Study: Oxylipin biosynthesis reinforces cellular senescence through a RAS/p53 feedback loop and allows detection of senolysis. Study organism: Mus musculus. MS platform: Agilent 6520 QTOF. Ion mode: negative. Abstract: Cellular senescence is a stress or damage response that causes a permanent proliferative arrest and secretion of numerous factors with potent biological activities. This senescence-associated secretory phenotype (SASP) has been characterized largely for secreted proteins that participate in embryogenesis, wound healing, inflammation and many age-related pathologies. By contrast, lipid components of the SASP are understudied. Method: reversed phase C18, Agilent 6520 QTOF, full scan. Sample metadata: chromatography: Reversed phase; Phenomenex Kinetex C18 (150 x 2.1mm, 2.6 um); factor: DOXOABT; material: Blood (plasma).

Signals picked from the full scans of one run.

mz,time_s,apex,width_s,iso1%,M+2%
579.503,1690,2.5e3,10,-,-
937.587,1690,1.9e3,15,-,-
919.616,1690,1.9e3,12,-,-
293.199,1690,1.6e3,9,-,-
676.602,1690,1.5e3,14,-,-
606.541,1690,1.5e3,12,-,-
1037.796,1690,1.2e3,12,-,-
680.601,1691,3.4e3,20,-,-
963.739,1691,3.2e3,32,-,-
835.650,1691,3.0e3,8,-,-
921.729,1691,2.9e3,28,-,-
749.620,1691,2.7e3,15,-,-
947.735,1691,2.5e3,18,-,-
837.653,1691,2.3e3,12,-,-
1007.770,1691,2.2e3,9,-,-
973.749,1691,2.0e3,12,-,-
869.624,1691,1.9e3,16,-,-
911.661,1691,1.8e3,15,-,-
537.449,1691,1.8e3,24,-,-
1009.758,1691,1.8e3,17,-,-
1004.786,1691,1.8e3,7,-,-
908.723,1691,1.7e3,12,-,-
1091.814,1691,1.7e3,6,-,-
373.196,1691,1.5e3,15,-,-
593.514,1692,2.7e3,27,-,-
463.403,1692,1.9e3,10,-,-
977.783,1692,1.8e3,9,-,-
239.160,1692,1.6e3,8,-,-
973.774,1692,1.5e3,9,-,-
843.679,1692,1.4e3,11,-,-
527.410,1692,1.2e3,14,-,-
978.765,1692,1.2e3,9,-,-
153.055,1693,2.5e3,32,-,-
521.464,1693,2.4e3,13,-,-
664.603,1693,1.7e3,17,-,-
131.034,1693,1.5e3,12,-,-
525.406,1693,1.4e3,20,-,-
919.692,1694,3.3e3,33,-,-
723.569,1694,3.0e3,16,-,-
819.638,1694,3.0e3,12,-,-
865.649,1694,2.9e3,10,-,-
751.573,1694,2.6e3,21,-,-
725.555,1694,2.5e3,15,-,-
479.433,1694,2.5e3,9,-,-
949.734,1694,2.5e3,19,-,-
1003.757,1694,2.4e3,21,-,-
1107.844,1694,2.2e3,10,-,-
692.600,1694,2.2e3,17,-,-
939.703,1694,2.1e3,26,-,-
1023.748,1694,2.1e3,12,-,-
808.646,1694,1.9e3,9,-,-
959.739,1694,1.9e3,10,-,-
762.641,1694,1.8e3,9,-,-
985.719,1694,1.7e3,12,-,-
1006.775,1694,1.5e3,15,-,-
1041.773,1694,1.5e3,11,-,-
1027.740,1694,1.4e3,18,-,-
529.440,1694,1.2e3,6,-,-
1122.000,1694,1.2e3,12,-,-
167.071,1695,2.9e3,145,-,-
789.662,1695,2.5e3,38,-,-
889.729,1695,2.3e3,54,-,-
167.102,1695,1.9e3,12,-,-
849.679,1695,1.8e3,9,-,-
706.615,1695,1.7e3,21,-,-
949.751,1695,1.5e3,6,-,-
1051.803,1695,1.4e3,9,-,-
1079.818,1695,1.4e3,10,-,-
579.512,1696,2.8e3,14,-,-
771.636,1696,1.9e3,35,-,-
109.029,1696,1.8e3,52,-,-
979.734,1697,2.8e3,24,-,-
809.623,1697,2.7e3,21,-,-
781.606,1697,2.6e3,18,-,-
993.763,1697,2.3e3,23,59,-
879.714,1697,2.3e3,9,-,-
932.607,1697,2.2e3,40,-,-
825.629,1697,2.2e3,6,-,-
1017.770,1697,2.2e3,11,-,-
1024.225,1697,2.1e3,18,-,-
953.670,1697,2.0e3,9,-,-
1121.847,1697,1.9e3,21,-,-
920.723,1697,1.8e3,5,-,-
967.719,1697,1.6e3,23,-,-
938.677,1697,1.5e3,10,-,-
1029.759,1697,1.4e3,9,-,-
577.513,1698,3.0e3,15,-,-
761.655,1698,2.7e3,9,-,-
835.677,1698,1.9e3,18,-,-
269.212,1698,1.8e3,15,-,-
762.674,1698,1.8e3,22,-,-
1009.776,1698,1.4e3,10,-,-
659.558,1698,1.3e3,11,-,-
675.598,1699,3.1e3,45,-,-
431.337,1699,2.5e3,40,-,-
833.675,1699,2.0e3,9,-,-
801.644,1699,1.9e3,12,-,-
123.045,1699,1.9e3,63,-,-
1035.792,1699,1.8e3,6,-,-
717.623,1699,1.8e3,15,-,-
